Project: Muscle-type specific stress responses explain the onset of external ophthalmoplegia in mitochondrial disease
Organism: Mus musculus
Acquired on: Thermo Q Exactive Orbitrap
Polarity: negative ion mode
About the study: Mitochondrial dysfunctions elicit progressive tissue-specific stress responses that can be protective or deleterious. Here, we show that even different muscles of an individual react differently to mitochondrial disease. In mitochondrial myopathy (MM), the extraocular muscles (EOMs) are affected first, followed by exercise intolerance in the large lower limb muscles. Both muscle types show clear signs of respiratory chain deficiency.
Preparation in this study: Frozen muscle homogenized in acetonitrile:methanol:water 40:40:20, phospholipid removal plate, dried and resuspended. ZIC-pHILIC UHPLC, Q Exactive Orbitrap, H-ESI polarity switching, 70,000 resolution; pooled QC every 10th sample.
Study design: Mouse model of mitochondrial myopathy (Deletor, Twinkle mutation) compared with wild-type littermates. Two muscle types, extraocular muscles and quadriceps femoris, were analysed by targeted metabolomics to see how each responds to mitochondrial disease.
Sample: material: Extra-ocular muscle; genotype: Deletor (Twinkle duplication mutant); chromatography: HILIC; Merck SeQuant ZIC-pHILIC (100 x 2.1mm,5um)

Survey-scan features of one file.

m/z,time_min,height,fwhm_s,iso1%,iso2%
60.981,22.54,4.5e6,6,-,-
60.998,22.54,1.6e6,7,-,-
75.009,22.54,2.6e5,12,-,-
72.009,22.58,1.9e5,12,-,-
154.087,22.62,2.5e5,12,-,-
59.014,22.66,2.1e6,96,-,-
117.020,22.68,2.2e5,26,-,-
116.929,22.72,1.9e5,16,-,-
265.148,22.74,2.7e5,24,-,-
60.981,22.82,4.4e6,6,-,-
59.997,22.82,3.2e5,11,-,-
60.988,22.84,1.8e6,8,-,-
60.998,22.84,1.5e6,8,-,-
60.990,22.86,2.0e6,13,-,-
239.140,22.90,1.7e5,12,-,-
129.092,22.94,2.6e5,37,-,-
91.648,22.94,1.8e5,14,-,-
60.022,22.96,3.0e5,8,-,-
59.996,22.98,3.5e5,83,-,-
60.988,23.00,1.4e6,18,-,-
199.170,23.02,2.8e5,38,-,-
60.980,23.10,4.3e6,8,-,-
60.998,23.10,1.8e6,18,-,-
117.020,23.10,1.9e5,12,-,-
60.981,23.12,1.4e6,5,-,-
101.025,23.12,2.6e5,34,-,-
213.078,23.19,3.6e5,51,-,-
154.087,23.19,3.1e5,13,-,-
90.028,23.25,2.7e5,36,-,-
169.098,23.27,3.8e5,25,-,-
102.056,23.31,2.0e5,6,-,-
96.970,23.33,2.9e5,19,-,-
135.945,23.49,2.8e5,22,-,-
179.056,23.49,2.5e5,10,-,-
171.139,23.51,1.9e5,17,-,-
75.009,23.53,2.6e5,10,-,-
93.035,23.53,1.6e5,8,-,-
61.006,23.57,4.8e6,7,-,-
233.154,23.57,2.3e5,13,-,-
91.649,23.57,1.5e5,12,-,-
72.009,23.63,2.5e5,10,-,-
96.970,23.67,2.3e5,13,-,-
117.020,23.67,1.6e5,6,-,-
129.092,23.69,3.4e5,10,-,-
61.005,23.75,2.4e6,7,-,-
60.998,23.81,2.0e6,6,-,-
60.981,23.97,4.3e6,6,-,-
